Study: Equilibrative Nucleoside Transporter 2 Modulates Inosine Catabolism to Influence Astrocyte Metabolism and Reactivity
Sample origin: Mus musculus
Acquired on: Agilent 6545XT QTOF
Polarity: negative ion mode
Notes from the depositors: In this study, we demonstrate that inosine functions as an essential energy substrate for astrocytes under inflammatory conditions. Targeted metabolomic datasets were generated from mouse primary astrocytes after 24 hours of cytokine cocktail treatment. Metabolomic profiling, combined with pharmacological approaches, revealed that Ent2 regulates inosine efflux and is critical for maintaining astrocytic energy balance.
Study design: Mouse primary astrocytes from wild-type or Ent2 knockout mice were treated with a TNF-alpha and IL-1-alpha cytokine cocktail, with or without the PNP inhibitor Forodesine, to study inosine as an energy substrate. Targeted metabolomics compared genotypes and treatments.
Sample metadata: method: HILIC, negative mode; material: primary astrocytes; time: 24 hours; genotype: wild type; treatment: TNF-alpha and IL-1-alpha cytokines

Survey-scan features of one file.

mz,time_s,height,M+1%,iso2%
347.0,320,1.2e4,7,-
385.0,320,8.3e2,-,-
173.0,321,1.4e3,-,-
330.9,325,1.2e3,-,-
216.9,325,7.3e2,-,-
232.9,326,1.1e3,-,-
296.9,326,8.4e2,-,-
234.9,326,6.6e2,-,-
314.9,326,5.1e2,-,-
198.9,326,4.0e2,-,-
97.0,326,1.5e5,-,-
194.9,326,1.6e4,-,-
176.9,326,8.1e3,-,-
292.9,326,4.3e3,-,-
236.9,326,4.2e3,-,-
354.1,326,3.0e3,-,-
278.9,326,2.6e3,-,-
63.0,326,2.5e3,-,-
174.9,326,1.4e3,-,-
254.9,326,1.3e3,-,-
156.9,326,1.2e3,-,-
390.9,326,1.2e3,-,-
334.9,326,9.1e2,-,-
158.9,326,6.5e2,-,-
316.9,326,5.3e2,-,-
488.9,326,5.0e2,-,-
526.8,326,4.2e2,-,-
79.0,327,4.5e5,0,-
414.8,327,1.3e3,-,-
428.9,327,7.1e2,-,-
250.0,327,6.2e2,-,-
129.0,327,4.8e2,-,-
260.9,327,4.7e2,-,-
426.0,328,2.6e4,7,-
524.0,328,4.9e2,-,-
99.0,329,5.8e2,-,-
322.0,330,1.1e3,-,-
178.9,331,8.3e2,-,-
167.0,332,5.8e3,-,-
140.0,333,4.5e3,-,-
185.0,333,1.7e3,-,-
238.0,334,4.3e2,-,-
338.1,335,1.5e3,-,-
117.0,336,7.4e2,-,-
73.0,336,3.6e2,-,-
73.0,337,6.4e2,-,-
101.0,339,1.3e3,-,-
147.0,340,1.7e3,-,-
726.1,340,1.8e3,22,-
362.6,340,1.0e3,-,-
103.0,340,5.6e2,-,-
425.1,341,5.0e2,-,-
403.0,342,8.8e2,-,-
112.0,342,5.1e2,-,-
192.0,343,7.2e2,-,-
280.0,343,3.8e2,-,-
168.0,344,4.2e3,-,-
242.1,344,6.9e2,-,-
59.0,344,4.8e2,-,-
129.0,345,1.8e3,-,-
87.0,345,1.1e4,-,-
111.0,345,8.5e3,-,-
85.0,345,6.8e3,-,-
610.1,345,4.6e2,-,-
337.0,345,4.5e2,-,-
191.0,346,1.1e4,-,-
295.0,347,1.5e3,-,-
294.0,347,3.9e2,-,-
592.1,350,9.0e2,-,-
173.0,351,4.8e2,-,-
154.9,351,4.1e2,-,-
579.0,353,6.0e3,-,-
543.9,354,1.5e3,-,-
426.0,354,9.7e2,-,-
528.0,354,9.3e2,-,-
588.0,354,3.6e2,-,-
506.0,355,5.4e4,5,1
320.1,355,9.5e3,8,-
302.1,355,5.6e3,9,-
240.1,355,2.3e3,-,-
196.1,355,5.3e2,-,-
110.0,355,1.8e3,-,-
216.1,355,9.7e2,-,-
217.0,355,4.6e2,-,-
273.0,357,4.6e2,-,-
337.0,358,4.0e2,-,-
265.1,358,3.9e2,-,-
174.9,359,1.2e3,-,-
234.9,359,5.0e2,-,-
112.0,360,3.5e2,-,-
436.1,362,2.2e3,-,-
435.1,362,5.1e2,-,-
259.0,363,8.5e2,-,-
442.0,363,1.1e3,-,-
59.0,365,5.4e2,-,-
136.9,365,4.5e2,-,-
141.0,366,3.7e2,-,-
173.0,367,1.7e3,-,-
197.0,367,4.4e2,-,-
154.9,367,1.2e3,-,-
85.0,368,2.0e3,-,-
165.0,368,5.0e2,-,-
304.1,370,4.4e2,-,-
483.0,370,2.1e3,-,-
128.0,370,4.1e2,-,-
611.1,371,4.0e4,13,5
305.1,371,2.0e3,-,-
403.6,371,6.7e2,-,-
742.1,371,4.4e2,-,-
272.1,371,1.2e3,-,-
649.1,372,9.9e2,-,-
306.1,372,9.0e2,-,-
633.1,372,7.2e2,-,-
305.6,372,5.1e2,-,-
85.0,373,1.8e3,-,-
230.5,374,4.7e2,-,-
234.0,380,3.8e2,-,-
79.0,380,6.2e3,-,-
535.1,380,7.2e2,-,-
482.0,382,7.9e2,-,-
155.9,384,3.6e2,-,-
176.9,384,4.9e2,-,-
145.1,387,1.1e3,-,-
129.0,389,4.2e2,-,-
522.0,389,1.6e3,-,-
85.0,390,1.3e3,-,-
79.0,392,4.6e3,-,-
77.0,395,1.4e3,-,-
121.0,399,2.5e3,-,-
216.1,402,4.2e2,-,-
85.0,402,4.1e2,-,-
79.0,407,3.2e3,-,-
159.1,409,4.1e2,-,-
79.0,409,3.0e3,-,-
116.9,410,4.4e2,-,-
79.0,414,2.7e3,-,-
234.0,415,4.3e2,-,-
79.0,418,2.8e3,-,-
79.0,420,2.3e3,-,-
79.0,424,2.4e3,-,-
85.0,424,3.7e2,-,-
116.9,428,4.9e2,-,-
234.0,430,4.5e2,-,-
79.0,433,2.0e3,-,-
234.0,435,3.8e2,-,-
167.0,436,3.7e2,-,-
62.0,439,5.3e2,-,-
85.0,442,3.6e2,-,-
234.0,443,4.5e2,-,-
194.9,445,7.0e2,-,-
232.9,449,1.6e3,22,-
111.0,449,3.7e2,-,-
79.0,452,1.5e3,-,-
85.0,452,4.1e2,-,-
1239.6,456,3.9e2,-,-
1239.4,456,4.0e2,-,-
1239.9,457,3.8e2,-,-
167.0,458,3.7e2,-,-
79.0,463,1.4e3,-,-
121.0,466,2.5e3,-,-
79.0,467,1.3e3,-,-
116.9,468,4.6e2,-,-
79.0,470,1.3e3,-,-
165.0,470,7.8e2,-,-
79.0,475,1.3e3,-,-
79.0,481,1.4e3,-,-
116.9,494,4.7e2,-,-
111.0,497,4.8e2,-,-
62.0,497,3.9e2,-,-
85.0,499,4.4e2,-,-
79.0,500,1.2e3,-,-
417.1,502,3.7e2,-,-
79.0,508,1.1e3,-,-
79.0,512,1.3e3,-,-
197.0,515,2.1e3,-,-
435.1,519,1.2e3,-,-
79.0,519,1.1e3,-,-
477.7,519,4.0e2,-,-
121.0,523,2.2e3,-,-
155.9,524,9.3e2,-,-
85.0,525,4.1e2,-,-
156.9,526,7.1e2,-,-
198.0,526,4.0e2,-,-
176.9,527,5.5e2,-,-
79.0,527,1.0e3,-,-
62.0,527,3.7e2,-,-
79.0,530,8.5e2,-,-
683.3,532,1.2e3,-,-
77.0,533,1.1e4,-,-
136.9,534,2.4e3,-,-
154.9,534,8.7e3,-,-
197.0,534,2.1e3,-,-
173.0,535,1.2e4,8,-
79.0,535,7.1e2,-,-
97.0,535,3.7e2,-,-
62.0,535,4.6e2,-,-
119.0,538,2.9e3,-,-
197.0,540,2.2e3,-,-
79.0,541,9.7e2,-,-
97.0,543,4.4e2,-,-
179.0,543,5.5e2,-,-
194.9,546,9.4e2,-,-
116.9,553,4.3e2,-,-
79.0,555,9.0e2,-,-
79.0,559,8.4e2,-,-
167.0,560,5.0e2,-,-
83.0,561,3.8e2,-,-
234.9,561,4.0e2,-,-
79.0,562,9.2e2,-,-
111.0,564,3.7e2,-,-
197.0,566,1.8e3,-,-
79.0,568,9.6e2,-,-
79.0,571,9.0e2,-,-
120.0,573,3.8e2,-,-
83.0,578,3.6e2,-,-
120.0,580,3.9e2,-,-
79.0,581,9.3e2,-,-
120.0,581,3.7e2,-,-
120.0,585,3.8e2,-,-
484.1,587,4.4e2,-,-
120.0,590,3.7e2,-,-
260.1,592,4.4e2,-,-
197.0,592,1.9e3,-,-
489.7,594,3.8e2,-,-
79.0,597,8.5e2,-,-
467.0,601,4.1e2,-,-
233.0,601,3.9e2,-,-
197.0,605,1.6e3,-,-
79.0,605,9.0e2,-,-
120.0,605,3.9e2,-,-
120.0,612,4.7e2,-,-
120.0,617,5.1e2,-,-
197.0,621,1.8e3,-,-
234.9,622,3.9e2,-,-
79.0,623,8.7e2,-,-
120.0,626,5.2e2,-,-
544.4,626,4.0e2,-,-
97.0,628,3.7e2,-,-
463.1,628,5.2e2,-,-
396.9,629,3.9e2,-,-
175.0,630,8.0e2,-,-
120.0,630,4.2e2,-,-
466.9,632,4.1e2,-,-
79.0,633,6.4e2,-,-
120.0,637,4.2e2,-,-
463.0,639,4.6e2,-,-
232.9,639,2.6e3,-,-
78.0,640,8.4e2,-,-
79.0,641,7.4e2,-,-
265.1,642,9.3e2,-,-
197.0,644,1.8e3,-,-
66.0,644,3.7e2,-,-
281.5,644,4.2e2,-,-
489.7,644,3.9e2,-,-
79.0,646,7.4e2,-,-
120.0,646,6.2e2,-,-
208.0,646,4.7e2,-,-
463.1,648,5.3e2,-,-
608.1,649,3.9e2,-,-
79.0,650,8.2e2,-,-
121.0,651,2.2e3,-,-
197.0,652,1.8e3,-,-
301.0,652,4.2e2,-,-
490.1,653,3.6e2,-,-
372.1,653,3.8e2,-,-
120.0,654,4.3e2,-,-
467.3,657,3.6e2,-,-
120.0,658,4.6e2,-,-
490.1,660,3.6e2,-,-
79.0,661,6.8e2,-,-
120.0,661,4.4e2,-,-
312.1,663,3.8e2,-,-
197.0,663,1.9e3,-,-
79.0,665,7.3e2,-,-
463.1,665,5.7e2,-,-
233.9,666,5.1e2,-,-
95.0,667,2.2e3,-,-
608.1,667,3.8e2,-,-
120.0,668,3.6e2,-,-
197.0,670,1.7e3,-,-
445.0,670,4.0e2,-,-
463.0,671,4.8e2,-,-
467.3,671,3.7e2,-,-
396.9,674,5.8e2,-,-
466.9,675,6.1e2,-,-
120.0,676,4.9e2,-,-
257.0,677,6.8e2,-,-
79.0,678,7.8e2,-,-
353.0,678,4.3e2,-,-
451.7,678,3.8e2,-,-
463.1,678,7.0e2,-,-
466.8,679,4.7e2,-,-
462.5,679,4.1e2,-,-
120.0,680,5.0e2,-,-
292.9,680,8.5e2,-,-
455.9,681,3.9e2,-,-
474.9,681,4.2e2,-,-
237.6,681,4.0e2,-,-
396.9,682,7.0e2,-,-
120.0,682,5.5e2,-,-
347.1,682,3.7e2,-,-
397.0,683,7.4e2,-,-
462.7,683,5.5e2,-,-
307.6,683,3.7e2,-,-
360.9,684,4.4e2,-,-
312.0,684,4.1e2,-,-
336.9,684,1.9e3,-,-
467.0,684,7.8e2,-,-
381.7,684,4.7e2,-,-
147.0,685,9.7e2,-,-
258.9,685,7.4e2,-,-
335.9,685,4.7e2,-,-
79.0,685,7.9e2,-,-
423.1,685,4.4e2,-,-
352.4,685,3.7e2,-,-
474.8,685,3.6e2,-,-
471.3,686,4.4e2,-,-
469.7,686,3.6e2,-,-
416.1,686,5.6e2,-,-
544.1,686,4.4e2,-,-
451.8,687,4.3e2,-,-
347.1,687,3.9e2,-,-
436.1,688,7.4e2,-,-
489.4,688,7.3e2,-,-
463.0,688,6.1e2,-,-
337.9,688,5.0e2,-,-
233.0,688,4.7e2,-,-
120.0,688,6.1e2,-,-
301.0,688,4.9e2,-,-
338.9,688,3.6e2,-,-
550.1,689,5.0e2,-,-
66.0,689,4.4e2,-,-
404.1,689,3.8e2,-,-
189.0,689,7.9e2,-,-
426.6,689,4.4e2,-,-
475.0,689,3.6e2,-,-
121.0,690,1.9e3,-,-
544.4,690,6.5e2,-,-
281.5,690,4.9e2,-,-
260.1,690,5.6e2,-,-
251.0,691,5.2e2,-,-
469.4,691,4.9e2,-,-
456.0,691,5.8e2,-,-
163.1,691,4.2e2,-,-
312.1,692,4.6e2,-,-
303.5,692,7.6e2,-,-
463.0,692,6.3e2,-,-
396.8,693,5.1e2,-,-
373.1,693,4.1e2,-,-
544.8,693,5.3e2,-,-
490.1,693,4.2e2,-,-
79.0,694,4.9e2,-,-
550.4,694,4.9e2,-,-
347.1,694,4.5e2,-,-
435.1,694,3.0e3,-,-
234.0,694,6.9e2,-,-
468.7,695,5.1e2,-,-
272.1,695,4.9e2,-,-
164.0,695,1.8e3,-,-
120.0,695,6.0e2,-,-
617.1,696,5.8e2,-,-
489.1,696,4.9e2,-,-
608.1,697,5.9e2,-,-
282.7,697,3.6e2,-,-
545.1,697,3.8e2,-,-
463.0,698,7.2e2,-,-
417.1,698,6.6e2,-,-
259.6,698,1.7e3,-,-
234.0,698,6.9e2,-,-
483.1,698,4.8e2,-,-
436.1,699,7.4e2,-,-
372.1,699,4.9e2,-,-
344.0,699,5.0e2,-,-
281.1,700,4.3e2,-,-
477.4,700,4.7e2,-,-
484.1,701,8.3e2,-,-
463.1,701,7.7e2,-,-
426.1,701,7.3e2,-,-
252.0,702,1.1e3,-,-
456.2,702,4.3e2,-,-
234.0,702,8.2e2,-,-
467.1,702,6.7e2,-,-
469.1,702,6.5e2,-,-
120.0,702,6.4e2,-,-
489.7,704,5.9e2,-,-
445.0,704,3.8e2,-,-
462.9,705,6.6e2,-,-
623.1,705,4.1e2,-,-
451.6,706,4.9e2,-,-
475.1,706,4.6e2,-,-
471.3,706,5.2e2,-,-
80.9,707,4.3e2,-,-
234.0,708,8.1e2,-,-
146.0,708,1.3e4,-,-
483.7,708,1.2e3,-,-
484.4,709,4.0e2,-,-
257.0,710,3.7e2,-,-
467.1,711,8.2e2,-,-
477.7,712,9.7e2,-,-
445.1,712,4.1e2,-,-
